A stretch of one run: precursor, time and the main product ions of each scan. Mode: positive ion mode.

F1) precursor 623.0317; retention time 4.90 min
strong (>30%): 540.004 623.031 477.987
medium (5-30%): 558.016 475.991 393.968 455.986 413.976 415.971 541.010 331.952 351.959 457.981 289.941 353.956
weak (<5%): 395.968 352.942 478.991

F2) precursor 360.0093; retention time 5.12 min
strong (>30%): 300.288 212.237 256.264
medium (5-30%): 271.224 106.053 344.313 132.107 217.202 102.101 146.125 148.124 126.113 340.241 137.139 163.147 124.124 227.036 245.187

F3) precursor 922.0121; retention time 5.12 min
strong (>30%): 922.015
weak (<5%): 807.027 807.554 585.019 294.143 386.208

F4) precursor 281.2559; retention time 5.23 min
strong (>30%): 281.256
medium (5-30%): 113.071 178.135 182.945
weak (<5%): 262.010 109.104 171.076 129.072 95.091 187.001 174.955 137.065 194.977 205.091

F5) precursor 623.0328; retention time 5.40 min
strong (>30%): 623.032 540.005 477.990 558.016
medium (5-30%): 475.993 393.968 455.985 413.975 331.954 415.972 541.007 289.943 351.957
weak (<5%): 478.987 329.958 333.947 457.982 353.954

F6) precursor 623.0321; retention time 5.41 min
strong (>30%): 540.005 623.033 477.990 558.016
medium (5-30%): 393.969 475.993 455.984 415.970 413.975 331.952 541.009 351.958 457.982 289.942
weak (<5%): 269.934 291.935 542.013 287.946

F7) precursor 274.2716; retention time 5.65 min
strong (>30%): 274.272 272.292
medium (5-30%): 256.260 254.244 257.262 106.091 137.097 183.083 219.089 230.062 188.088 102.095 178.075 123.121
weak (<5%): 257.012

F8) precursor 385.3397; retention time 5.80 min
strong (>30%): 130.088 147.114 129.103
medium (5-30%): 385.342
weak (<5%): 109.105 95.086 131.091 112.075 148.120 102.094 368.302 256.263 97.102 95.059 256.293 292.003 347.104

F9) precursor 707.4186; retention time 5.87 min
strong (>30%): 226.118 115.090 368.276 198.122 231.097
medium (5-30%): 102.060 537.482 327.163 187.144 203.101 558.291 369.287 227.122 482.362 330.171 340.275 199.109 309.155

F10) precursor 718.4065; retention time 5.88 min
strong (>30%): 195.003
medium (5-30%): 102.060 226.120 198.129 123.116 95.088 116.094 523.455 479.514 367.203 622.041 196.008 517.738 264.040 373.156 545.457 226.086 115.085

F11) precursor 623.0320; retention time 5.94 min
strong (>30%): 540.005 623.031 477.988 558.016
medium (5-30%): 475.991 455.985 393.969 541.005 413.975 415.973 331.953 351.958 289.943 457.984 478.986 559.014
weak (<5%): 353.951 290.924

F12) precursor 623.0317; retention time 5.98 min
strong (>30%): 540.005 623.032 558.015 477.988
medium (5-30%): 393.967 475.991 455.987 413.976 331.953 415.972 541.011 351.957 289.941 457.980 478.988 329.956 373.961 269.936

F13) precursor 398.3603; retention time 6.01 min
strong (>30%): 398.360 336.323
medium (5-30%): 337.329 380.343 130.086
weak (<5%): 194.191 292.300 146.117 133.975 123.117 172.961 381.356 185.103 296.291 147.117 250.897 224.202 338.331

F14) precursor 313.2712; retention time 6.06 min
strong (>30%): 202.215 214.943 175.197
medium (5-30%): 157.030 246.959 170.917 174.184 96.095 190.912 106.082 156.176 180.935 213.130 109.066 182.045 172.915 271.024 227.047

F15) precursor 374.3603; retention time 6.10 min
strong (>30%): 374.360 312.324
medium (5-30%): 313.326 356.349
weak (<5%): 102.095 314.331

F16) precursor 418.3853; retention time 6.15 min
strong (>30%): 418.385 356.348
medium (5-30%): 357.350 312.322 132.103 146.117
weak (<5%): 268.296 358.354 313.328 356.286

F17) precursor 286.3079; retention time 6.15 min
strong (>30%): 286.307
medium (5-30%): 268.299 161.069 197.090 270.227 136.019
weak (<5%): 172.064 284.300 173.092 146.058 175.114

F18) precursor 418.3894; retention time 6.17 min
strong (>30%): 356.350 418.385
medium (5-30%): 357.354 132.103 146.118 268.296
weak (<5%): 312.325 294.316 358.352

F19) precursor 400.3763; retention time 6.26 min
strong (>30%): 400.376 338.339
medium (5-30%): 339.343 382.368
weak (<5%): 102.093 132.102 383.367 338.272

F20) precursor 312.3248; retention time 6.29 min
strong (>30%): 312.324
medium (5-30%): 294.315
weak (<5%): 295.318 205.185 129.982 214.105 98.112 153.129 192.886 209.116 187.047 236.881 295.134 238.880 258.238

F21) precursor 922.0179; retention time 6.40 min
strong (>30%): 922.012
medium (5-30%): 301.138 748.121 739.457
weak (<5%): 301.088 789.941 516.135 499.355 521.300 178.091 198.094 532.648 540.791 835.073 317.940 544.268 198.986 519.934

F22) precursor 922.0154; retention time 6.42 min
strong (>30%): 922.015
medium (5-30%): 301.139
weak (<5%): 302.133 499.343 420.077 470.152 565.180 644.010 215.076 532.185 234.961 493.079 523.456

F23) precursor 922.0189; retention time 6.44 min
strong (>30%): 922.016
medium (5-30%): 301.141 789.994 677.972 106.973 499.323 196.944 250.095
weak (<5%): 194.984 162.084 479.325 538.000 207.059 575.859 912.432 865.182 314.015 455.988

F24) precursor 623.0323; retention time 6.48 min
strong (>30%): 540.004 623.031 477.987 558.015
medium (5-30%): 393.968 475.992 455.986 413.975 415.970 331.952 541.007 351.959 289.941 478.987 457.983 333.947 291.937 494.003

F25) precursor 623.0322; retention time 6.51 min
strong (>30%): 540.005 623.032 477.989 558.016
medium (5-30%): 393.968 475.992 455.985 415.971 413.976 331.955 351.958 541.007 289.943 457.979 287.947 373.961 478.984 269.937

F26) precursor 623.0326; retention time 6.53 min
strong (>30%): 540.006 623.032 477.988 558.017
medium (5-30%): 475.994 393.968 455.986 413.975 331.951 541.007 415.970 457.984 289.944 351.957 290.925
weak (<5%): 287.945 353.956 478.990

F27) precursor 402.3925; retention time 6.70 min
strong (>30%): 402.391 340.355
medium (5-30%): 341.358 384.377 102.096
weak (<5%): 342.363 296.331

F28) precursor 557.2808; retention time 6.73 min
strong (>30%): 465.226 198.973
medium (5-30%): 466.239 216.986 283.263 481.125 300.901 506.258 142.161 492.241
weak (<5%): 483.247 539.239

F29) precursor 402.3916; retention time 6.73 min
strong (>30%): 340.355 402.391
medium (5-30%): 341.358 102.094 384.380
weak (<5%): 342.364 102.056 385.384 132.105

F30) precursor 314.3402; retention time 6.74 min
strong (>30%): 314.341
medium (5-30%): 296.331
weak (<5%): 256.133 121.097 169.124 289.201 190.960 215.222

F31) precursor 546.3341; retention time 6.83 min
strong (>30%): 375.171 319.108
medium (5-30%): 376.173 431.231 263.044 487.296 320.111 432.233
weak (<5%): 377.187 375.116 256.261 393.180 402.261

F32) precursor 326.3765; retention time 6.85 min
strong (>30%): 326.375 186.222
medium (5-30%): 187.225
weak (<5%): 184.204 186.183 266.957 142.946 214.026 125.101 221.106 181.021 225.104

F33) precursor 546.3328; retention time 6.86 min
strong (>30%): 375.168 319.108
medium (5-30%): 376.171 431.224 432.235 487.291 509.277 263.046 244.222
weak (<5%): 402.247 95.094 200.199 320.104 321.113 377.181 279.134 181.172 319.050

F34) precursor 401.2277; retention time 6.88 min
strong (>30%): 401.227
medium (5-30%): 129.018 340.352 253.133 136.935 296.331 317.198 149.064 399.313 205.079 185.082 198.084 254.162 338.373 264.970 125.997
weak (<5%): 329.971 246.987

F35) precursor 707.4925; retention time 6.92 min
strong (>30%): 707.491
medium (5-30%): 551.499 537.486 552.509
weak (<5%): 95.088 507.269 538.491 97.106 240.238 110.109 109.105 327.297 391.205 111.115 313.267 337.912 138.136 235.234

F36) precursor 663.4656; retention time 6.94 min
strong (>30%): 663.466 523.475
medium (5-30%): 524.472 109.104 95.089
weak (<5%): 123.118 622.022 525.491 225.226 137.132 268.263 283.275 239.244 254.245 178.119 285.237 165.166 111.119

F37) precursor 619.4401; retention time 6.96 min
strong (>30%): 540.005 619.439 477.987 558.015
medium (5-30%): 475.992 393.968 455.987 413.975 415.970 331.951 351.959 289.942 457.984 353.951 541.009 269.937 373.963
weak (<5%): 333.950

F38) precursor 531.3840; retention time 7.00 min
strong (>30%): 531.385 256.262 219.174
medium (5-30%): 133.102 356.322 274.273 149.098
weak (<5%): 257.264 259.169 220.178 171.100 357.321 155.011 153.090 355.321 305.208

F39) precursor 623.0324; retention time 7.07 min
strong (>30%): 540.003 623.030 477.986
medium (5-30%): 558.013 475.991 455.986 393.968 413.974 415.969 541.008 331.951 351.959 353.952 457.980 478.988 269.935 289.942
weak (<5%): 333.947

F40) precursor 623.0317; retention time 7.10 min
strong (>30%): 540.006 623.031 477.989 558.017
medium (5-30%): 475.994 393.969 455.987 413.974 415.968 541.002 289.942 351.959 457.985 331.953 353.956
weak (<5%): 291.939 373.959 290.926

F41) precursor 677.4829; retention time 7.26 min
strong (>30%): 677.479
medium (5-30%): 538.501 537.495
weak (<5%): 268.263 194.116 109.105 137.139 253.041 523.472 582.210 151.099 191.109 223.071 300.266 507.267 107.091 98.983 125.096

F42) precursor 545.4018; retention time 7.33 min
strong (>30%): 545.399
medium (5-30%): 370.343 244.957 369.335 371.341
weak (<5%): 469.145 173.037 494.002 183.031 246.990 156.015 164.930 118.087 175.036 153.052

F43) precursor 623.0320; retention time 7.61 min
strong (>30%): 540.006 623.034 558.017 477.988
medium (5-30%): 475.992 455.985 393.969 415.973 331.950 413.975 541.010 351.958 457.984 289.941 353.954 287.946 373.963
weak (<5%): 478.988

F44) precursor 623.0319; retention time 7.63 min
strong (>30%): 540.007 623.033 477.988 558.016
medium (5-30%): 475.994 393.969 455.986 415.974 413.977 331.950 541.010 457.982 351.958 289.943 290.928 269.934 291.938 329.957

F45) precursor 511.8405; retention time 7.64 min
strong (>30%): 227.174 199.181 256.259 201.121 283.268 328.186 338.232
medium (5-30%): 209.184 102.061 342.202 185.161 341.301 215.098 245.186 257.266 441.269 296.195 310.233

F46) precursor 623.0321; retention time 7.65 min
strong (>30%): 540.004 623.030 477.987
medium (5-30%): 558.015 393.969 475.991 455.985 413.973 541.006 415.971 331.952 289.941 351.958 478.987 353.951
weak (<5%): 287.943 457.981 329.958

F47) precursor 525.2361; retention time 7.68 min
strong (>30%): 525.236
medium (5-30%): 149.097 133.102
weak (<5%): 489.251 217.157 523.470 147.080 155.103 153.091 163.112 211.210 134.107 150.098 187.115 171.103 225.217 104.067 490.266

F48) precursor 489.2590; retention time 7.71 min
strong (>30%): 489.258
medium (5-30%): 341.171
weak (<5%): 217.156 342.168 210.189 369.339 149.096 147.115 97.070 227.213 380.423 447.384 487.282 103.062 148.086 181.057 203.083 301.209

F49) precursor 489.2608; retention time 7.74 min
strong (>30%): 489.261
medium (5-30%): 341.167
weak (<5%): 342.176 251.143 165.164 341.120 226.955 153.079 134.107 350.157 452.986 487.383

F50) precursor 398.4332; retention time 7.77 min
strong (>30%): 398.432
medium (5-30%): 230.244
weak (<5%): 212.247 228.231 354.415 212.228 197.118 256.264 267.939 226.248 115.965 299.145 160.993 231.894

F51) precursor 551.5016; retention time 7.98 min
strong (>30%): 549.316 551.503
medium (5-30%): 109.104 137.135 401.230 97.107 239.236 151.150 97.069 95.091
weak (<5%): 225.044 323.099 349.160 123.118 130.081 179.151 304.301 113.093

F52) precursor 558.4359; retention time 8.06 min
strong (>30%): 256.262 558.435
medium (5-30%): 257.266
weak (<5%): 102.095

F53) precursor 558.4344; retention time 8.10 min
strong (>30%): 256.262 558.435
medium (5-30%): 257.265

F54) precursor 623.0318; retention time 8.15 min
strong (>30%): 540.006 623.032 477.987 558.019
medium (5-30%): 475.995 393.968 455.989 413.976 415.973 331.952 541.010 351.960 457.983 289.943 395.964 329.957 269.938 353.953

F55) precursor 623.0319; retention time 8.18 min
strong (>30%): 540.004 623.031 477.989
medium (5-30%): 558.016 475.993 393.969 455.987 415.969 331.950 413.976 541.012 351.959 457.979 287.947 395.963
weak (<5%): 289.940 309.950 329.954

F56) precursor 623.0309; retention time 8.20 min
strong (>30%): 540.005 623.031 477.989 558.016
medium (5-30%): 393.967 475.993 455.986 415.970 413.977 541.007 331.953 351.959 289.940 353.953
weak (<5%): 478.984 311.946 125.993 395.964

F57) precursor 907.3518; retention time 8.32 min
strong (>30%): 907.354
weak (<5%): 767.488 119.090 768.337 195.006 516.188 198.972 181.086 551.504 537.489 651.286 887.386 169.094 307.157 307.212 135.042 497.250 535.141

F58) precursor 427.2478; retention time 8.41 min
strong (>30%): 247.010 232.996 229.001 197.011 213.005 217.001 214.989 231.012 248.992
medium (5-30%): 427.249 198.995 194.995 265.070 282.067 198.015 233.996 248.009 179.000

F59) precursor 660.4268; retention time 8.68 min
strong (>30%): 133.103
medium (5-30%): 147.081 149.098 319.185 134.106 155.109 171.105
weak (<5%): 153.092 187.111 148.087 615.372 150.100 255.174 133.071 137.095 191.112

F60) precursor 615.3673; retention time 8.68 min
strong (>30%): 133.103
medium (5-30%): 147.081 149.098 134.106
weak (<5%): 105.074 171.105 148.084 109.070 153.092 145.067 172.103

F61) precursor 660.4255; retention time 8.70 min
strong (>30%): 133.104 147.082
medium (5-30%): 149.098 171.104 153.090 137.098 134.106 319.190 155.105 148.085 187.112 301.176 559.459 157.088 123.084
weak (<5%): 523.469 199.110 119.090

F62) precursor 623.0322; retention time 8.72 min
strong (>30%): 540.005 623.032 477.988 558.016
medium (5-30%): 455.987 475.994 393.970 413.974 541.010 415.970 331.954 289.944 351.960 291.935
weak (<5%): 478.983 457.982 353.953 559.020

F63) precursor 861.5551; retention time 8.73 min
strong (>30%): 415.174 471.236 527.300
medium (5-30%): 416.177 528.303 472.235 563.228 219.173 675.358 619.295 163.115 731.414 149.059 581.240 267.119 583.367 205.124 529.303

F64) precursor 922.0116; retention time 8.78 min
strong (>30%): 922.018
medium (5-30%): 415.172 527.297 471.239 753.465 198.972 754.467 551.497 755.461 676.365 219.172 582.230 528.306 472.249 156.041 416.173 552.503 195.006

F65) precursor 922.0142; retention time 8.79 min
strong (>30%): 922.012 415.173 753.464
medium (5-30%): 527.297 195.001 472.236 754.474 537.482 551.503 198.973 416.189 528.306 115.081 529.318 731.403 195.096 96.091 431.110

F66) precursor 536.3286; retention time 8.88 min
strong (>30%): 309.105 253.041 365.166
medium (5-30%): 366.169 310.104 282.278 254.046 421.230 95.089 327.113 271.051 383.176
weak (<5%): 422.232 239.238 252.994 109.104 147.118

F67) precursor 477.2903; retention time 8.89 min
strong (>30%): 253.043 309.106
medium (5-30%): 147.119 310.101 365.162 254.043 366.165 327.110 153.071 187.145 271.053
weak (<5%): 159.112 179.067 161.059 132.098 231.142 99.994 309.046

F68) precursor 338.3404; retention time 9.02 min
strong (>30%): 102.094 254.136 338.335 109.107 237.062 107.091 153.126 131.126 143.126 130.120 101.086

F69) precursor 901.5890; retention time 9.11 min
strong (>30%): 901.589
medium (5-30%): 195.004 645.347
weak (<5%): 631.329 659.361 299.257 646.354 537.492 731.481 538.487 313.272 285.238 314.272 732.489 632.327 673.381 660.362 537.440

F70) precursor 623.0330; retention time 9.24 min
strong (>30%): 540.005 623.033 477.988
medium (5-30%): 558.015 475.993 393.969 455.986 415.970 413.978 331.953 541.010 351.958 289.941 269.936 290.923 287.945 291.937 373.963

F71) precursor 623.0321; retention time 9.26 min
strong (>30%): 540.007 623.032 477.988
medium (5-30%): 558.015 475.991 393.971 455.989 413.975 415.969 331.951 541.005 351.959 289.942 373.963 457.983 290.927 353.953 269.935

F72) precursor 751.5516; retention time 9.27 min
strong (>30%): 198.974 579.530 537.485 580.537 239.234 195.002
medium (5-30%): 313.273 109.106 565.511 299.254 197.009 285.241 123.119 267.259 566.518 137.133 97.109 537.437

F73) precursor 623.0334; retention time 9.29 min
strong (>30%): 540.005 623.033 558.017 477.987
medium (5-30%): 393.970 475.991 415.970 455.983 413.977 331.951 541.009 289.942 351.964 269.937 457.983 333.948 329.955 478.993

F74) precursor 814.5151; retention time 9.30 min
strong (>30%): 133.104 153.092 303.180 295.170
medium (5-30%): 127.079 147.082 263.110 185.097 296.174 213.094 437.250 187.083 134.110 264.118 304.183 579.539 537.474 251.120

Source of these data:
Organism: Bacillus subtilis
Instrument: maXis
Study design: Bacillus subtilis EA-CB0015 morphotype strains (ML, S, T, and the combined MLDT) were compared with the wild type. Intracellular and extracellular methanol-water extracts were profiled by LC-MS/MS to see how metabolite profiles differ between morphotypes.
Sample: strain: EA-CB0015; genotype: morphotype S
Study: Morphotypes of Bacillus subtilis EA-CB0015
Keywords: Bacillus subtilis, Morphotype B. subtilis
